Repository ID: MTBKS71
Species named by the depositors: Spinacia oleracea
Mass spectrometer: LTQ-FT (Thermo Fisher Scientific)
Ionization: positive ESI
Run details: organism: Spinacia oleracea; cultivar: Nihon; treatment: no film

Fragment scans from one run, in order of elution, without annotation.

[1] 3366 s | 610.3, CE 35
195.2[15],236.2[9],365.2[10],368.2[11],397.2[87],398.2[21],436.0[17],448.2[100],449.2[24],577.2[21]

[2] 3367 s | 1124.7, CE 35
863.4[4],994.5[7],995.6[8],1037.6[4],1038.6[6],1065.5[70],1066.5[100],1067.5[6],1105.5[15],1106.6[27]

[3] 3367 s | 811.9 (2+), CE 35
666.2[26],680.1[61],681.0[50],722.7[18],723.5[17],736.7[100],737.4[72],788.5[27],1165.5[26],1222.4[17]

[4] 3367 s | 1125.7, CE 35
865.4[4],995.5[4],996.5[8],1039.5[7],1066.7[46],1067.5[100],1068.5[8],1097.7[3],1106.7[8],1107.6[28]

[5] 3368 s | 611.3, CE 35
195.1[14],366.2[12],397.2[35],398.2[80],399.3[11],437.1[12],448.2[42],449.2[100],450.2[16],578.3[22]

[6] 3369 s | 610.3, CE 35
195.1[16],236.1[9],365.2[13],368.2[11],397.2[86],398.2[20],436.1[14],448.2[100],449.2[23],577.2[20]

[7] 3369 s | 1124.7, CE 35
864.5[4],994.5[3],995.5[8],1038.6[5],1065.5[32],1066.5[100],1067.6[8],1096.6[4],1105.5[8],1106.5[25]

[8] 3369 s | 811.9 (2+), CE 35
666.2[25],667.0[16],680.2[63],681.0[46],723.0[26],736.7[100],737.5[67],788.9[16],1165.4[29],1166.5[14]

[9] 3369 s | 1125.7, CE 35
864.6[2],996.5[9],1039.5[6],1063.6[3],1066.7[29],1067.6[100],1068.6[7],1097.7[5],1106.8[5],1107.6[29]

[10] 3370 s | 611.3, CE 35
195.1[17],366.2[11],397.2[42],398.3[83],399.3[16],437.2[13],448.2[43],449.2[100],450.2[22],578.3[25]

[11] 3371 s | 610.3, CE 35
195.1[17],236.2[8],365.2[13],368.2[10],397.2[83],398.2[21],436.1[12],448.2[100],449.2[20],577.2[19]

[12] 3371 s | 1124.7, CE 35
864.4[3],994.5[4],995.5[8],1038.5[5],1065.6[41],1066.6[100],1067.5[9],1096.6[3],1105.6[10],1106.6[26]

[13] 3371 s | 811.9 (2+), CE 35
666.2[21],666.9[17],680.2[63],681.0[54],723.5[17],736.7[84],737.4[100],789.0[23],1165.5[26],1166.5[17]

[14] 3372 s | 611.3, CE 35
195.1[15],366.2[11],397.3[41],398.3[81],399.3[14],437.1[12],448.2[42],449.2[100],450.2[17],578.3[28]

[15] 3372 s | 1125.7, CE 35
864.4[3],995.5[5],996.5[9],1039.6[7],1066.6[40],1067.6[100],1068.6[7],1097.6[3],1106.6[8],1107.6[30]

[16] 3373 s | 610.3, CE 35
195.1[16],236.3[8],365.2[14],368.1[12],397.2[86],398.3[21],436.1[14],448.2[100],449.3[25],577.2[21]

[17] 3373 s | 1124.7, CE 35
864.4[3],949.4[2],995.5[9],1038.5[5],1065.7[14],1066.5[100],1067.5[11],1096.6[5],1106.5[28],1107.7[2]

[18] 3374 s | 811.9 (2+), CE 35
666.1[21],666.9[19],680.1[56],680.9[57],723.5[17],736.7[67],737.4[100],788.7[21],1165.5[21],1166.4[18]

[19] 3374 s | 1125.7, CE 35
864.3[3],865.5[4],950.4[3],996.5[8],1039.7[5],1066.7[19],1067.5[100],1068.6[8],1097.7[4],1107.6[33]

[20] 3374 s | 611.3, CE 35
195.1[15],366.2[12],397.4[46],398.3[86],399.3[13],437.1[12],448.1[43],449.2[100],450.1[18],578.2[29]

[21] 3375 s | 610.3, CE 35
195.1[14],236.3[8],365.2[13],368.2[10],397.2[82],398.3[20],436.2[13],448.1[100],449.2[20],577.2[20]

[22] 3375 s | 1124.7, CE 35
864.4[4],994.5[4],995.5[8],1038.5[6],1065.5[40],1066.5[100],1067.5[9],1096.6[4],1105.6[10],1106.5[27]

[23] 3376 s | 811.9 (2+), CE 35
666.5[23],680.2[72],680.9[39],722.8[16],736.7[100],737.5[70],788.4[21],1165.4[30],1166.4[14],1222.5[14]

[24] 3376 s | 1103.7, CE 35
485.4[21],486.3[20],648.2[28],649.2[24],665.2[43],666.3[100],667.4[80],893.4[14],1045.4[34],1085.5[46]

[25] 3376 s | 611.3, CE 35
195.2[16],366.2[13],397.2[41],398.2[83],399.2[12],437.1[13],448.1[41],449.2[100],450.2[18],578.2[25]

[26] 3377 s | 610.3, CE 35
195.1[16],365.2[14],368.1[9],397.2[89],398.2[23],436.1[13],448.2[100],449.2[27],577.2[21],578.3[10]

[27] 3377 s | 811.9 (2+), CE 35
666.4[34],680.2[73],680.9[28],723.0[27],736.7[100],737.4[58],788.5[24],1164.5[14],1165.4[19],1222.5[14]

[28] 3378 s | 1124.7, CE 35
994.7[4],995.6[11],1038.4[9],1066.0[47],1066.6[100],1067.6[13],1096.6[5],1105.8[7],1106.6[34],1107.7[4]

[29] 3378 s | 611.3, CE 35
195.1[16],366.3[14],397.2[37],398.2[78],399.2[11],437.2[11],448.2[44],449.2[100],450.3[18],578.2[27]

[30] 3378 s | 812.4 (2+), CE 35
667.4[23],680.2[39],681.1[97],723.7[30],737.1[83],737.9[100],789.4[32],794.6[21],1165.5[21],1166.5[21]

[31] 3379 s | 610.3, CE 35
195.1[17],236.2[7],365.2[12],368.2[11],397.3[85],398.3[21],436.1[14],448.2[100],449.3[24],577.2[20]

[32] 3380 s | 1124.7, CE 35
864.5[3],995.6[9],1038.6[6],1065.9[34],1066.6[100],1067.6[13],1096.5[3],1105.9[4],1106.6[29],1107.5[3]

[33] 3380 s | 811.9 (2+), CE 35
666.2[21],679.9[26],680.6[73],722.8[18],723.4[14],736.7[100],737.5[63],788.6[27],1164.5[13],1165.4[25]

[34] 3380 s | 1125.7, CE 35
865.5[3],995.7[2],996.5[8],1039.6[6],1066.7[18],1067.6[100],1068.7[6],1097.4[3],1107.6[32],1108.6[3]

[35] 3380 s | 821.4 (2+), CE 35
668.2[63],668.9[59],677.1[56],682.5[88],804.1[81],1133.4[83],1169.4[85],1226.4[100],1227.5[60],1246.5[78]

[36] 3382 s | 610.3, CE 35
195.1[16],236.2[7],365.2[12],368.2[9],397.2[85],398.2[25],436.2[13],448.2[100],449.2[26],577.2[20]

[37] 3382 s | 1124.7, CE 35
864.5[4],995.5[9],1037.8[2],1038.5[5],1065.7[20],1066.6[100],1067.5[10],1096.7[3],1105.6[3],1106.6[29]

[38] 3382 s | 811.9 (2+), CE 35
666.1[22],666.9[15],680.4[97],722.9[18],736.7[100],737.5[57],788.5[22],1164.5[13],1165.5[23],1222.5[16]

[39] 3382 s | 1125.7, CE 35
865.5[3],995.6[4],996.5[9],1039.6[7],1065.9[2],1066.7[21],1067.5[100],1068.7[8],1106.8[4],1107.6[27]

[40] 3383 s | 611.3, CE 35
195.1[15],366.2[14],397.2[40],398.2[86],399.2[12],437.2[11],448.2[42],449.1[100],450.1[20],578.2[26]

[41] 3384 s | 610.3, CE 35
195.1[17],236.2[8],365.2[13],368.3[10],397.2[80],398.3[19],436.2[13],448.2[100],449.2[23],577.2[20]

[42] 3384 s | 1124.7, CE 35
864.5[3],994.4[4],995.5[8],1038.5[6],1065.6[38],1066.5[100],1067.5[6],1096.5[4],1105.6[8],1106.6[26]

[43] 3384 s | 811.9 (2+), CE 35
666.2[20],680.4[88],723.0[22],736.7[100],737.4[53],788.3[17],789.0[14],1164.6[13],1165.5[23],1166.4[11]

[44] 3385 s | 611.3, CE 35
195.1[14],366.2[13],397.2[38],398.2[85],399.3[14],437.2[14],448.2[44],449.2[100],450.2[17],578.2[25]

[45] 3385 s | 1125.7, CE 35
865.5[3],995.5[4],996.5[7],1039.6[6],1066.5[35],1067.6[100],1068.7[7],1097.6[3],1106.8[8],1107.6[23]

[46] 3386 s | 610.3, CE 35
195.1[16],365.2[10],368.2[9],397.3[81],398.3[19],436.1[14],448.2[100],449.2[27],577.2[18],578.3[9]

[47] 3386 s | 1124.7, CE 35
994.5[7],995.6[7],1037.6[4],1038.6[6],1065.5[76],1066.6[100],1067.5[7],1096.5[3],1105.5[17],1106.5[24]

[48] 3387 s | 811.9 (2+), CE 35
666.2[14],666.9[10],680.3[54],681.0[23],722.8[12],737.0[100],738.0[10],788.6[15],1165.4[20],1222.4[10]

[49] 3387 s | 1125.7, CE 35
865.6[3],995.5[3],996.5[10],1039.5[6],1066.8[25],1067.6[100],1068.6[8],1097.6[3],1107.5[31],1108.6[3]

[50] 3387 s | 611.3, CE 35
195.2[17],366.2[11],397.2[36],398.2[77],399.2[13],437.2[12],448.2[42],449.2[100],450.2[17],578.2[28]

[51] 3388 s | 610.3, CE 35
195.2[16],365.2[12],368.2[10],397.2[79],398.3[18],436.1[13],448.2[100],449.2[22],577.2[19],578.2[8]

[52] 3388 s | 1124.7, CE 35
864.5[4],994.6[3],995.5[8],1038.6[6],1065.6[36],1066.6[100],1067.5[7],1096.6[3],1105.6[7],1106.6[25]

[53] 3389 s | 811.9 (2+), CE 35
666.2[24],667.0[15],680.2[71],681.0[46],722.8[19],723.5[14],736.7[100],737.5[80],1165.5[25],1222.5[16]

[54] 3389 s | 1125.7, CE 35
995.6[3],996.6[7],1039.6[5],1066.5[25],1067.5[100],1068.6[6],1097.6[4],1106.6[3],1107.6[26],1108.7[3]

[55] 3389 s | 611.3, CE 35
195.1[14],366.2[15],369.1[12],397.2[36],398.2[69],399.3[15],448.2[41],449.1[100],450.2[23],578.2[26]

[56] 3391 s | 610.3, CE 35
195.1[16],236.2[7],365.2[13],368.1[10],397.2[81],398.2[19],436.1[14],448.2[100],449.2[22],577.2[20]

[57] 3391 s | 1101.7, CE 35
339.0[6],485.3[13],486.1[8],607.2[10],647.3[23],665.2[100],891.3[5],892.2[8],1043.4[23],1083.5[26]

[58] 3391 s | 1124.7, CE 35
864.4[4],994.8[4],995.6[8],1038.5[7],1065.5[41],1066.5[100],1067.5[7],1096.6[4],1105.5[9],1106.6[24]

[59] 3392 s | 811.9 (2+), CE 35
666.4[38],680.2[67],681.0[35],723.0[26],736.7[100],737.3[50],788.5[28],1164.6[15],1165.5[26],1222.5[14]

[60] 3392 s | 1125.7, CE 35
864.5[3],865.5[3],996.6[8],1039.6[6],1066.5[27],1067.5[100],1068.6[9],1097.6[4],1106.6[5],1107.6[24]

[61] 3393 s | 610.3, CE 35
195.1[16],236.3[9],365.2[12],368.1[10],397.2[80],398.2[21],436.1[14],448.2[100],449.2[25],577.2[18]

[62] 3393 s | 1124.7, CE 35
864.4[4],994.7[3],995.5[8],1038.5[6],1065.7[24],1066.6[100],1067.6[10],1096.6[3],1105.8[5],1106.6[26]

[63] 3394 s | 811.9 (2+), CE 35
666.1[15],666.9[23],680.2[44],680.9[62],723.4[20],736.6[40],737.4[100],789.0[19],1165.4[21],1166.4[19]

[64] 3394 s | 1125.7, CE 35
865.4[3],900.5[2],995.8[4],996.5[5],1039.6[6],1066.7[16],1067.5[100],1068.5[8],1097.8[3],1107.5[27]

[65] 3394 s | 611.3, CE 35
195.1[15],366.2[12],397.2[35],398.2[84],399.3[16],437.2[13],448.3[48],449.2[100],450.2[20],578.1[27]

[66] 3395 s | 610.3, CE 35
195.2[22],365.2[15],368.2[8],397.2[84],398.2[33],436.0[18],448.1[100],449.3[37],577.2[21],578.2[9]

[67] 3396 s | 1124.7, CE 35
864.5[4],949.6[2],995.5[10],1038.6[7],1065.7[16],1066.5[100],1067.6[11],1096.5[4],1106.6[29],1107.6[3]

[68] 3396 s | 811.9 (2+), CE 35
666.2[21],667.0[14],680.2[74],681.0[39],723.0[28],736.7[100],737.5[71],788.5[20],793.7[13],1165.5[26]

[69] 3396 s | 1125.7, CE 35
996.6[8],1038.9[2],1039.6[4],1066.5[17],1067.5[100],1068.6[6],1097.7[2],1106.7[4],1107.6[25],1108.7[2]

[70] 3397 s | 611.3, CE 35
195.1[16],366.3[11],397.2[33],398.2[74],399.2[13],437.1[11],448.2[40],449.2[100],450.2[16],578.2[28]

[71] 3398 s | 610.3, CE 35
195.1[15],236.1[8],365.2[13],368.2[10],397.2[80],398.2[20],436.2[10],448.2[100],449.3[20],577.2[19]

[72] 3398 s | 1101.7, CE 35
339.2[6],485.3[16],486.2[8],504.3[6],607.3[11],647.2[28],665.2[100],892.2[7],1043.4[18],1083.6[25]

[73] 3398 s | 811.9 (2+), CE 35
666.7[27],680.1[44],680.9[66],723.2[30],736.7[49],737.4[100],788.7[15],1165.4[21],1166.4[20],1223.5[13]

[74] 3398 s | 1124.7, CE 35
864.4[4],994.6[4],995.5[8],1038.5[5],1065.7[26],1066.6[100],1067.5[10],1096.5[3],1105.5[4],1106.6[26]

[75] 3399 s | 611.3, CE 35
195.1[16],366.2[11],397.2[38],398.2[77],399.2[13],437.2[12],448.2[42],449.2[100],450.2[17],578.2[25]

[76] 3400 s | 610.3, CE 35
195.1[15],236.1[9],365.2[11],368.2[10],397.2[84],398.3[25],436.1[14],448.2[100],449.3[30],577.2[17]

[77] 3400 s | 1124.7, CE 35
864.5[3],994.5[4],995.5[9],1037.8[3],1038.6[6],1065.6[43],1066.6[100],1067.6[7],1105.6[10],1106.6[28]

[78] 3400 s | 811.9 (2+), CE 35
666.2[22],680.2[75],681.0[31],722.8[20],736.7[100],737.4[55],788.5[24],793.7[15],1165.4[25],1166.4[13]

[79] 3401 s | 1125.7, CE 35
995.8[3],996.6[7],1039.5[5],1065.8[4],1066.7[26],1067.6[100],1068.5[9],1097.6[5],1107.5[34],1108.6[3]

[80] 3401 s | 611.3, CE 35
195.1[15],366.3[12],397.2[37],398.2[82],399.2[13],437.1[13],448.2[41],449.2[100],450.1[16],578.3[27]

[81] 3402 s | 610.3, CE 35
195.1[16],236.2[9],365.2[12],368.1[10],397.2[85],398.2[20],436.2[11],448.2[100],449.2[23],577.2[21]

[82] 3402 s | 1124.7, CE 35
863.4[4],994.5[8],995.5[9],1037.6[5],1038.5[7],1065.5[92],1066.5[100],1067.6[7],1105.6[22],1106.6[26]

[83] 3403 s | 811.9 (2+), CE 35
666.6[30],680.2[61],680.9[63],723.4[16],736.7[84],737.4[100],788.7[24],793.9[20],1165.4[24],1166.4[20]

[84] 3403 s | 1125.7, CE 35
864.3[2],865.4[3],996.5[9],1038.9[3],1039.6[6],1066.8[22],1067.6[100],1068.7[8],1097.7[4],1107.5[28]

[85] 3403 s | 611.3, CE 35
195.1[14],366.2[12],397.2[37],398.3[83],399.3[13],437.1[13],448.2[40],449.2[100],450.2[16],578.3[29]

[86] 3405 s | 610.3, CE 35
195.2[15],236.2[8],365.2[12],368.2[9],397.2[78],398.2[19],436.1[12],448.2[100],449.2[20],577.2[17]

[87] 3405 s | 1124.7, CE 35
864.4[3],994.5[5],995.5[8],1038.6[5],1065.5[58],1066.5[100],1067.5[6],1096.6[3],1105.6[12],1106.6[28]

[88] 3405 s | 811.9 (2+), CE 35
666.7[26],680.1[29],680.8[69],723.4[14],737.2[100],737.9[24],788.8[15],794.0[15],1165.5[18],1166.4[25]

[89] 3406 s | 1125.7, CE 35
865.6[3],995.6[4],996.6[8],1039.7[6],1066.7[24],1067.6[100],1068.7[6],1097.5[5],1106.9[5],1107.6[26]

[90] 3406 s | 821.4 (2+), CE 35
660.0[56],668.4[67],682.5[97],733.8[61],799.2[58],803.9[85],1133.2[58],1169.4[62],1226.3[100],1246.5[100]

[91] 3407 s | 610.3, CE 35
195.1[16],236.1[9],365.2[11],368.2[9],397.3[86],398.3[20],436.2[12],448.2[100],449.2[24],577.2[18]

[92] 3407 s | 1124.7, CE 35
864.5[4],994.5[5],995.6[8],1038.6[7],1065.7[43],1066.6[100],1067.6[10],1096.6[4],1105.5[7],1106.6[26]

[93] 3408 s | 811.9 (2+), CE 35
666.2[22],667.0[13],680.2[68],681.0[33],723.1[25],736.7[100],737.4[54],788.5[27],1165.5[27],1222.5[15]

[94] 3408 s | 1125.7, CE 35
995.5[5],996.4[8],1039.5[7],1065.8[7],1066.7[46],1067.5[100],1068.6[9],1097.6[4],1106.6[8],1107.5[29]

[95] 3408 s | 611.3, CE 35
195.1[16],366.2[11],397.2[40],398.2[92],399.2[17],437.2[12],448.2[46],449.2[100],450.3[19],578.2[28]

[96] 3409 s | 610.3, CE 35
195.2[16],236.2[8],365.2[11],368.1[9],397.2[79],398.2[25],436.1[13],448.2[100],449.3[26],577.2[18]

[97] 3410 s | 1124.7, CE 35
864.4[3],994.5[3],995.5[9],1038.5[6],1065.6[34],1066.5[100],1067.5[8],1096.5[3],1105.7[8],1106.6[27]

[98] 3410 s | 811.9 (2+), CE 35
666.2[24],667.0[18],680.2[74],681.0[49],722.8[20],736.7[100],737.4[80],788.6[28],1164.5[17],1165.5[25]

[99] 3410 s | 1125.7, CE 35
865.4[3],995.6[2],996.5[7],1039.6[7],1066.7[21],1067.5[100],1068.6[7],1097.4[4],1107.5[27],1108.5[2]

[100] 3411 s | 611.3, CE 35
195.1[17],366.3[12],397.2[38],398.2[86],399.3[14],437.2[13],448.2[42],449.2[100],450.2[20],578.2[28]
